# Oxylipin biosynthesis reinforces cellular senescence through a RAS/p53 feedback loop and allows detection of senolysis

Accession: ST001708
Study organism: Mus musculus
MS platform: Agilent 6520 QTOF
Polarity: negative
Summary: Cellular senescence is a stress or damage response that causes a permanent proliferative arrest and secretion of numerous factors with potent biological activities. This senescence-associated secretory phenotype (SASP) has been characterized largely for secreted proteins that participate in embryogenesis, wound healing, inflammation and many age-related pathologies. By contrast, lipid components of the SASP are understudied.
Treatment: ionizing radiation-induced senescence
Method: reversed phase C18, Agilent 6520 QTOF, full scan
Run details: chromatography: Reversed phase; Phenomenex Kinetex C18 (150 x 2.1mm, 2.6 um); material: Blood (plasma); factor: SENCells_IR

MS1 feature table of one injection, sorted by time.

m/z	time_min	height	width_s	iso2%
838.576	28.28	1.1e3	18	-
489.388	28.28	1.1e3	12	-
187.098	28.28	1.1e3	15	-
247.121	28.28	9.7e2	12	-
921.668	28.28	9.4e2	9	-
867.612	28.30	1.5e3	9	-
804.586	28.32	1.7e3	19	-
770.554	28.32	1.4e3	23	-
595.496	28.32	1.0e3	12	-
183.067	28.32	1.0e3	11	-
689.558	28.32	8.4e2	11	-
779.575	28.33	1.8e3	21	-
411.323	28.33	1.5e3	18	-
826.603	28.33	1.4e3	27	-
898.583	28.33	1.2e3	18	-
698.508	28.33	1.2e3	15	-
565.350	28.33	1.1e3	6	-
823.657	28.33	1.1e3	9	-
839.621	28.33	1.0e3	7	-
865.631	28.33	9.2e2	6	-
895.649	28.33	8.9e2	10	-
810.528	28.33	8.7e2	14	-
761.564	28.35	1.8e3	17	-
688.546	28.35	1.6e3	81	-
493.424	28.35	1.4e3	7	-
121.064	28.35	8.2e2	30	-
185.081	28.37	1.1e3	4	-
802.584	28.37	9.8e2	15	-
731.588	28.37	9.2e2	9	-
724.529	28.38	1.7e3	52	-
609.502	28.38	1.5e3	8	-
595.488	28.38	1.4e3	7	-
893.634	28.38	1.4e3	12	-
698.518	28.38	1.1e3	16	-
979.716	28.38	1.1e3	8	-
621.506	28.38	8.6e2	6	-
523.477	28.40	2.1e3	18	-
564.345	28.40	2.0e3	45	-
495.400	28.40	1.5e3	10	-
771.532	28.40	1.3e3	21	-
211.130	28.40	1.2e3	10	-
770.864	28.40	9.1e2	7	-
637.503	28.40	8.0e2	14	-
127.109	28.40	7.9e2	11	-
155.105	28.42	2.2e3	92	-
762.524	28.42	1.9e3	32	-
752.548	28.42	1.8e3	53	-
151.074	28.42	1.2e3	21	-
738.524	28.42	1.1e3	8	-
151.108	28.42	9.0e2	30	-
637.478	28.43	1.8e3	15	-
1036.995	28.43	1.6e3	16	-
836.555	28.43	1.5e3	13	-
693.580	28.43	1.4e3	13	-
325.305	28.43	1.4e3	45	-
805.587	28.43	1.3e3	15	-
768.865	28.43	1.3e3	88	-
931.599	28.43	1.2e3	16	-
225.112	28.43	1.1e3	12	-
1027.162	28.43	9.9e2	24	-
764.555	28.43	9.8e2	10	-
297.248	28.45	1.9e3	7	-
145.052	28.45	1.7e3	24	-
184.178	28.45	1.6e3	90	-
411.331	28.45	1.0e3	25	-
953.572	28.45	7.5e2	9	-
1055.953	28.47	1.7e3	38	-
673.511	28.47	9.3e2	6	-
1112.979	28.47	9.2e2	40	-
821.640	28.47	8.0e2	9	-
844.590	28.48	2.1e3	30	-
771.645	28.48	1.4e3	30	-
876.619	28.48	1.3e3	11	-
603.290	28.48	1.2e3	12	-
797.543	28.48	1.2e3	15	-
741.504	28.48	1.0e3	12	-
809.663	28.48	9.8e2	4	-
955.641	28.48	9.4e2	21	-
695.578	28.48	8.6e2	11	-
691.555	28.48	7.8e2	8	-
991.738	28.48	7.6e2	12	-
185.188	28.50	1.8e3	27	-
171.101	28.50	1.7e3	18	-
661.582	28.50	9.4e2	8	-
141.049	28.52	2.0e3	6	-
159.076	28.52	1.9e3	16	-
593.503	28.52	1.4e3	30	-
167.071	28.52	1.3e3	23	-
521.445	28.52	1.2e3	8	-
101.022	28.52	1.1e3	10	-
109.029	28.52	1.1e3	42	-
689.571	28.52	1.0e3	24	-
1122.015	28.52	8.5e2	12	-
167.140	28.52	8.2e2	15	-
863.607	28.53	2.1e3	23	-
353.341	28.53	1.7e3	36	-
808.527	28.53	1.5e3	27	-
835.604	28.53	1.1e3	9	-
725.550	28.53	1.1e3	5	-
153.091	28.57	1.9e3	14	-
